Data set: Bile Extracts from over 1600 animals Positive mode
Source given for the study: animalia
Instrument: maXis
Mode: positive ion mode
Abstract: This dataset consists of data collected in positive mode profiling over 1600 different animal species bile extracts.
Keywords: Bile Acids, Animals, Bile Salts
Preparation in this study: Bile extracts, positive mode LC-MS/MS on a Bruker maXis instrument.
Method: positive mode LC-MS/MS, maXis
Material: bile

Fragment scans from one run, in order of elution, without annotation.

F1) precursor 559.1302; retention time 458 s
132.0140 24
184.0773 36
224.0690 35
226.9448 33
267.9395 24
286.0101 32
309.2721 25
559.1297 999

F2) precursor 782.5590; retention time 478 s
146.9357 44
146.9821 307
184.0781 999
200.9190 51
270.9780 41
437.2013 40
577.5074 72
578.5374 65
599.5016 168
723.4513 44
723.4971 44
724.4762 44
724.5071 40
782.5519 45

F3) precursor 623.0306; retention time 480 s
125.9958 64
204.9782 48
248.9852 41
267.9468 42
269.9278 50
289.9406 86
290.9307 52
291.9388 67
292.9197 41
329.9628 46
331.9587 177
333.9464 78
351.9592 85
353.9571 51
393.9706 242
395.9621 78
413.9765 215
415.9750 173
455.9876 195
457.9810 68
475.9892 249
477.9839 312
478.9958 47
540.0043 999
541.0125 117
557.9330 54
558.0158 310
623.0291 874

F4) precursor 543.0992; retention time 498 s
135.0094 75
173.1518 47
200.9521 274
226.8815 45
226.9427 41
252.8701 54
283.2543 68
284.2896 75
294.8620 62
311.2964 93
312.3245 40
343.2421 46
540.5101 52
543.1002 999

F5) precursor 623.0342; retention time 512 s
226.9574 58
287.9417 61
288.9352 45
289.9474 76
290.9267 91
329.9612 54
331.9535 126
333.9486 97
349.9685 50
351.9541 108
373.9639 88
391.9735 71
393.9761 244
395.9712 90
411.9917 53
413.9668 120
414.9661 51
415.9768 146
455.9846 320
457.9821 81
475.9945 197
477.9875 406
478.9842 56
540.0063 999
541.0107 152
558.0164 370
602.0331 48
623.0344 959

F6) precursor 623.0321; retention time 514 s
269.9394 70
274.9335 71
289.9470 83
291.9303 64
331.9510 115
351.9570 93
352.9428 78
353.9530 59
393.9692 225
395.9579 45
413.9676 102
415.9713 164
455.9860 149
475.9916 158
477.9910 473
494.0096 57
540.0066 999
541.0058 112
558.0195 424
559.0200 64
623.0325 702

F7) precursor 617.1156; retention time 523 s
140.9605 38
154.9751 38
158.9684 46
184.8890 59
203.0704 35
216.9201 72
218.9240 44
226.9374 45
332.9422 38
353.8000 36
393.9750 35
475.9858 51
540.0184 51
558.0027 34
617.1169 999

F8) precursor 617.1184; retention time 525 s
106.9552 13
153.1307 13
158.9716 24
184.8740 31
223.0554 47
225.0472 41
226.9375 24
248.9382 13
300.0562 36
301.0582 41
305.2599 14
346.7829 14
352.1116 13
358.0645 21
361.0139 13
539.9706 18
540.0082 37
558.0317 16
617.1160 999

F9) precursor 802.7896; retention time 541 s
158.9681 250
184.0548 74
184.0768 147
200.9550 455
216.9294 88
218.9194 89
226.9540 999
228.9552 59
229.0141 53
244.9848 69
263.9939 58
264.2295 69
264.2749 301
294.9392 105
336.9269 132
362.9273 74
430.8983 63
502.5092 116
503.5009 55
530.0278 56
670.7980 58
798.7634 107
799.7363 218

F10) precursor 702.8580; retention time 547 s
158.9369 65
158.9715 140
184.0781 253
200.9363 43
206.9017 44
216.9333 77
226.9538 999
227.9592 81
294.8638 53
294.9355 134
357.0594 48
360.8467 52
362.8665 62
362.9313 142
430.9202 105
432.7007 44

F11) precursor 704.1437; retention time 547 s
134.9962 63
158.9680 369
162.0524 75
176.0730 65
184.0718 269
184.8913 60
184.9796 53
196.8629 49
200.9526 132
216.9294 74
226.9526 999
244.9858 46
247.2558 56
294.8720 62
294.9196 70
294.9581 57
318.8752 46
336.9296 69
362.9259 102
704.1396 785

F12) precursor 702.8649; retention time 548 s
97.1076 41
158.9687 134
184.0758 140
200.9559 75
216.9309 120
226.8808 62
226.9510 999
227.9632 76
270.9778 44
293.8734 46
294.8571 54
294.9308 169
362.8522 77
362.9250 308
430.8665 46
430.9142 183

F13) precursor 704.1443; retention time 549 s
97.1108 53
106.9739 53
148.0408 49
157.8417 52
158.9659 284
164.9225 52
184.0756 198
184.8934 116
200.9561 148
206.8162 48
216.9210 100
226.9522 999
228.9601 48
232.9147 90
294.8763 71
294.9297 99
296.9127 78
303.8781 54
325.8153 51
362.8527 77
362.9173 124
440.9510 50
704.1473 181

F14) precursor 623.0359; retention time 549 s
126.0016 67
158.9667 268
200.9536 94
216.9256 289
226.9540 231
247.9337 79
289.9460 89
290.9254 77
311.3021 75
331.9244 88
331.9590 122
333.9479 80
340.3606 78
351.9536 100
353.9563 81
391.9682 87
393.9324 75
393.9677 319
413.9780 176
415.9717 179
416.9587 84
455.9840 248
475.9978 358
477.9904 247
479.0039 73
540.0020 999
558.0179 247
623.0361 815

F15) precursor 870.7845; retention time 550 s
135.0043 73
158.9696 194
200.9516 155
216.9270 110
218.9273 78
226.9534 999
239.1394 61
270.9579 122
310.8398 68
326.8904 122
336.9167 111
362.9181 210
394.8818 76
404.9050 54
430.9032 146
460.2960 54
462.7955 57

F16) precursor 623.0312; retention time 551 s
158.9686 89
204.9738 47
216.9224 86
226.9529 200
267.9517 48
269.9349 44
289.9388 61
329.9523 66
331.9515 146
333.9524 101
351.9514 96
352.9608 47
353.9558 60
371.9674 56
393.9727 151
394.9654 48
395.9686 56
413.9248 45
413.9713 109
415.9647 92
455.9738 148
475.9819 78
477.9799 226
540.0068 999
541.0116 62
558.0113 173
602.0325 51
623.0245 539

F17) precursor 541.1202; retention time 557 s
135.0002 8
167.0592 6
200.9526 32
299.0652 6
300.0677 8
301.0635 14
346.9598 5
417.0305 5
541.1201 999

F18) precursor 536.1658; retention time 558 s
149.0203 44
149.0468 85
167.0604 420
168.0585 67
223.0639 56
225.0503 102
239.0952 146
281.0522 105
282.0499 92
283.0302 88
299.0634 999
300.0646 314
301.0573 129
344.9594 100
344.9856 171
345.9717 71
346.9652 57
359.0347 133
415.0387 115
416.0128 63
416.0384 60

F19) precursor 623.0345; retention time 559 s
158.9699 322
200.9579 191
204.9877 113
206.9221 79
216.9225 522
218.9244 76
226.9517 332
247.9267 71
289.9330 104
290.9259 80
291.9360 103
292.9287 81
329.9702 93
331.9265 117
352.8157 76
371.9659 74
373.9649 110
393.9680 300
394.9663 118
395.9757 75
413.9770 194
415.9738 233
455.9877 128
475.9999 347
477.9922 375
540.0066 999
540.9932 122
558.0180 455

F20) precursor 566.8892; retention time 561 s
135.0101 57
149.0660 43
158.9215 147
158.9692 953
162.0608 65
175.0378 89
184.8885 59
199.0522 50
206.8963 40
226.9548 999
227.9594 46
228.9518 42
284.2898 41
294.9421 65
311.3025 42
345.1376 41
457.2583 94

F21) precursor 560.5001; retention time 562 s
158.9670 150
176.1133 34
184.8889 38
188.0258 32
202.9906 32
203.0354 37
216.9190 34
217.9323 43
218.9243 87
226.9557 91
242.8453 41
359.1652 35
560.4921 999

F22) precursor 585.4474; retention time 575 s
125.9809 32
132.9875 35
135.0056 38
136.0121 44
158.9683 67
175.0788 31
175.9583 41
176.0548 42
184.8875 75
191.0364 31
200.9527 51
216.9262 44
226.9563 103
243.9439 48
283.2534 30
310.8258 45
529.3685 95
530.3793 34
532.4283 34
585.4483 999

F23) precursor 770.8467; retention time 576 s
158.9676 120
162.0568 52
200.9403 42
216.9217 45
226.9512 999
294.9370 64
296.9400 46
362.8785 62
362.9234 128
430.9106 56
768.1431 87

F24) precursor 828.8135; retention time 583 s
127.0405 50
158.0195 49
158.9663 233
200.9543 179
208.9134 50
216.9245 374
218.9328 125
226.9114 93
226.9536 999
261.9648 61
262.1465 51
264.2648 75
284.9133 71
286.9652 53
294.9337 65
342.9613 50
352.8878 187
354.9073 89
362.9102 56
404.8932 72
420.8845 182
472.8954 49
530.8330 53
824.7609 92
825.7493 84
826.5567 58
826.7151 103

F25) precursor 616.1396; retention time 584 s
167.0587 71
168.0600 26
169.0591 53
216.9292 45
226.9523 51
239.0992 112
240.0981 65
241.0928 92
242.0900 32
285.0120 44
286.0121 44
287.0087 54
288.0115 37
289.0125 25
299.0652 38
300.0670 35
301.0561 96
302.0623 27
304.0266 33
355.0659 69
356.0722 73
357.0678 139
358.0641 82
359.0658 49
420.9913 33
421.9978 43
422.9861 37
616.1397 999

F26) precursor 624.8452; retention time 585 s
158.9662 120
200.9569 65
216.9228 155
226.9511 194
393.9716 49
477.9931 75
540.0049 131
558.0281 46
621.9113 73
622.0271 999
623.0393 232

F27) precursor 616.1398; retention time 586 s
135.0055 45
158.9728 60
167.0580 117
168.0664 52
216.9246 54
226.9579 45
239.0964 90
240.0950 134
241.0983 94
242.0904 39
285.0073 66
286.0160 77
287.0052 86
299.0588 69
300.0592 45
301.0503 70
302.0569 34
305.0357 38
345.9709 44
356.0667 115
357.0661 95
358.0679 161
359.0730 54
374.0804 41
420.9823 35
421.0065 45
421.9936 70
616.1388 999

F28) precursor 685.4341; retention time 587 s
226.9549 12
685.4333 999

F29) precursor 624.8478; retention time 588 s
158.9665 49
216.9275 136
218.9243 40
226.9493 242
393.9670 60
475.9923 72
477.9774 99
539.9501 44
540.0156 117
558.0147 47
622.0289 999
623.0224 165

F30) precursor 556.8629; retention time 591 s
148.9384 151
158.9665 561
162.0517 154
182.9655 224
216.8967 235
216.9253 808
217.0886 145
218.9290 189
226.9191 170
226.9555 999
284.8068 121
312.9663 123
357.1946 131
466.1148 117
